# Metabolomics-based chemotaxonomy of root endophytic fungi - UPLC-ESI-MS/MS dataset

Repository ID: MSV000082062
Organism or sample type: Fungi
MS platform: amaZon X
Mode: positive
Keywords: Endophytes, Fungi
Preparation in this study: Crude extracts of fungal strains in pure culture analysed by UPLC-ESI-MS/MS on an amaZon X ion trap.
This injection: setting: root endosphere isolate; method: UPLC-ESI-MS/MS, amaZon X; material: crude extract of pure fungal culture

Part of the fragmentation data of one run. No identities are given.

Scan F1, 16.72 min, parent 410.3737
mz,intensity
283.1248,100
190.0344,61
162.0706,31
289.0842,27
284.1833,17
134.1302,10
191.0598,4
163.0607,3
287.1287,3
391.2502,3
379.1709,2
144.1001,1
195.0690,1
355.2717,1
135.0665,1
363.1628,1

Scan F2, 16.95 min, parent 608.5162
mz,intensity
355.0558,100
590.3882,94
411.3451,59
591.4382,57
589.1954,57
354.3854,54
579.3783,50
390.3286,42
552.3565,41
589.5737,39
591.2161,37
359.0218,34
517.8680,31
606.4654,31
268.9791,30
492.2716,30
480.2526,29
239.0216,28

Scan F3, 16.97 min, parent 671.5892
mz,intensity
635.4613,100
636.4294,29
577.3721,25
637.4002,7
578.4708,6
295.1647,6
353.1833,5
389.1827,3
354.1938,2
579.4325,2
519.4529,2
501.2840,1
654.3988,1
555.5416,1
653.2531,1
669.3993,1
419.1462,1
473.2126,1

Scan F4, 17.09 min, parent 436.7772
mz,intensity
350.2959,100
134.1217,47
336.2268,41
351.2994,39
337.2350,26
148.1135,18
310.2049,16
418.4273,12
364.3044,9
322.2452,9
338.3195,7
366.3572,7
365.2933,6
419.4391,6
195.0243,6
406.4075,6
296.3103,5
408.4482,5

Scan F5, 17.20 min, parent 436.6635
mz,intensity
350.2701,100
336.2382,51
134.1196,42
351.2903,32
337.2257,20
148.0978,16
365.2815,9
364.3118,9
352.2617,8
322.2783,7
338.2504,5
310.2258,5
353.3139,4
195.1009,4
379.2027,4
135.0860,4
296.2066,3
419.3665,3

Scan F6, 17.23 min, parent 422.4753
mz,intensity
336.2328,100
337.2657,24
195.0685,19
148.1213,14
350.2961,13
375.1571,12
322.2705,10
134.1111,10
377.2509,8
323.2081,8
376.9500,7
405.2429,6
296.2375,5
364.2329,5
351.1070,5
376.1657,4
245.1158,4
321.2121,4

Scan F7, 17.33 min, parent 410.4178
mz,intensity
283.1508,100
190.0567,72
162.1087,36
289.0739,20
284.1335,19
134.1641,12
191.0226,5
163.1355,3
391.2129,2
363.2588,2
290.0464,2
288.0312,2
289.8293,2
311.1690,1
352.3342,1
156.0379,1
393.7550,1
195.0918,1

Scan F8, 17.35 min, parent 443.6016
mz,intensity
261.0496,100
262.1459,32
315.1428,31
401.1944,24
327.0632,24
424.4261,23
427.2339,22
283.1411,21
306.7756,20
260.1598,18
407.3026,18
337.1155,18
287.1973,17
399.0702,17
339.0782,16
425.2106,14
426.4705,12
435.4753,12

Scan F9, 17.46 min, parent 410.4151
mz,intensity
283.1490,100
190.0580,65
162.0858,33
289.0496,25
284.1603,23
134.0992,8
191.0403,5
391.3289,3
163.1295,3
288.2713,3
363.1879,2
290.0244,2
285.1675,2
364.2333,2
289.7292,2
367.1771,1
380.2380,1
379.1673,1

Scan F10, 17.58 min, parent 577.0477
mz,intensity
575.3436,100
319.2253,37
393.1862,13
461.2324,13
364.4318,10
326.1023,8
557.5459,8
340.0775,7
335.0530,7
482.3388,7
447.3802,6
341.1839,6
407.6816,6
394.0907,6
529.0989,6
297.1522,6
558.4274,6
251.0060,6

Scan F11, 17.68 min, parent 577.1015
mz,intensity
575.3855,100
251.1351,43
319.2821,43
265.2320,31
326.2883,29
519.0251,25
211.1077,24
337.1786,23
393.1472,22
320.1464,19
341.1727,19
461.2981,19
553.7491,17
557.1628,17
534.4559,17
401.3348,16
237.2008,16
503.5857,16

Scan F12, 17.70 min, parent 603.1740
mz,intensity
265.2168,100
319.1467,72
569.3036,42
557.4153,39
464.8658,35
593.2019,34
580.7810,34
561.2937,32
303.2516,31
330.1418,28
252.3042,28
581.6799,28
563.1780,28
483.3964,26
527.4796,25
529.5781,25
544.6472,25
578.3349,23
